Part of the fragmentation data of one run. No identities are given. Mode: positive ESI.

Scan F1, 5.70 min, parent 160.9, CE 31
101.1 | 1
114.2 | 2
115.0 | 2
117.0 | 7
118.2 | 2
128.2 | 11
129.0 | 100
133.2 | 3
142.0 | 3
143.1 | 10
144.0 | 2

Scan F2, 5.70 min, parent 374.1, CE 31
261.2 | 21
271.3 | 12
273.3 | 11
309.0 | 11
312.2 | 13
315.0 | 11
327.2 | 12
341.1 | 100
343.1 | 27
345.1 | 17
355.3 | 64
356.2 | 14
357.1 | 54
364.4 | 11

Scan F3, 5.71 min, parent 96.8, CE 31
55.3 | 32
67.4 | 44
69.1 | 100
79.4 | 43

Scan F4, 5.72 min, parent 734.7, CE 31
347.3 | 24
423.4 | 21
451.6 | 25
603.5 | 19
645.6 | 36
670.4 | 44
671.6 | 21
687.7 | 43
701.6 | 66
702.5 | 27
703.5 | 45
715.5 | 100
716.5 | 39
717.6 | 28

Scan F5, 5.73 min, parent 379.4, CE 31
144.2 | 4
145.1 | 18
216.4 | 7
258.1 | 3
288.9 | 30
303.4 | 3
317.4 | 3
343.5 | 3
346.3 | 24
347.5 | 15
348.7 | 3
351.6 | 3
361.0 | 100
362.2 | 14

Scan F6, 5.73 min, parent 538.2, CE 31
253.2 | 6
281.3 | 26
282.2 | 15
299.2 | 7
337.2 | 9
435.4 | 6
449.3 | 5
473.7 | 6
490.1 | 6
503.7 | 19
505.3 | 32
506.4 | 9
507.2 | 7
519.8 | 100

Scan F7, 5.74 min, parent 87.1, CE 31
55.1 | 100
57.1 | 6
59.1 | 1
69.2 | 61
87.1 | 2

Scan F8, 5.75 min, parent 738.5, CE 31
288.9 | 100
360.2 | 4
360.8 | 35
432.7 | 52
504.3 | 9
504.9 | 33
576.5 | 16
577.3 | 10
596.4 | 5
648.4 | 7
649.2 | 12
695.4 | 5
720.4 | 12
721.1 | 93

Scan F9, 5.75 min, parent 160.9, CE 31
101.0 | 3
114.2 | 2
115.1 | 3
117.1 | 10
118.1 | 2
119.1 | 2
128.2 | 15
129.0 | 100
130.0 | 2
132.1 | 2
133.2 | 4
142.1 | 4
143.0 | 14
144.1 | 3

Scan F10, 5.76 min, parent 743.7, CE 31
434.9 | 53
581.0 | 49
581.7 | 46
601.6 | 92
617.9 | 71
671.1 | 100
671.9 | 61
689.3 | 58
708.8 | 60
710.4 | 88
711.2 | 89
724.5 | 79
725.2 | 77
743.5 | 73

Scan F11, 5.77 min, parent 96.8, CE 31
51.2 | 9
55.1 | 100
67.2 | 25
69.2 | 29
79.1 | 46

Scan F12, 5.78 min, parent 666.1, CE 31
381.2 | 29
385.4 | 28
409.5 | 28
491.4 | 32
591.6 | 33
602.9 | 28
603.7 | 52
605.0 | 48
632.7 | 72
633.5 | 90
634.5 | 47
646.9 | 69
647.7 | 100
648.8 | 85

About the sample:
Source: Rattus norvegicus
MS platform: Thermo Q Exactive Orbitrap
Material: brain tissue
Method: positive mode, reversed phase C18-PFP
Sample: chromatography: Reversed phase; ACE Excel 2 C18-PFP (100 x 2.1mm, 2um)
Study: Cocaine administration and withdrawal
Accession: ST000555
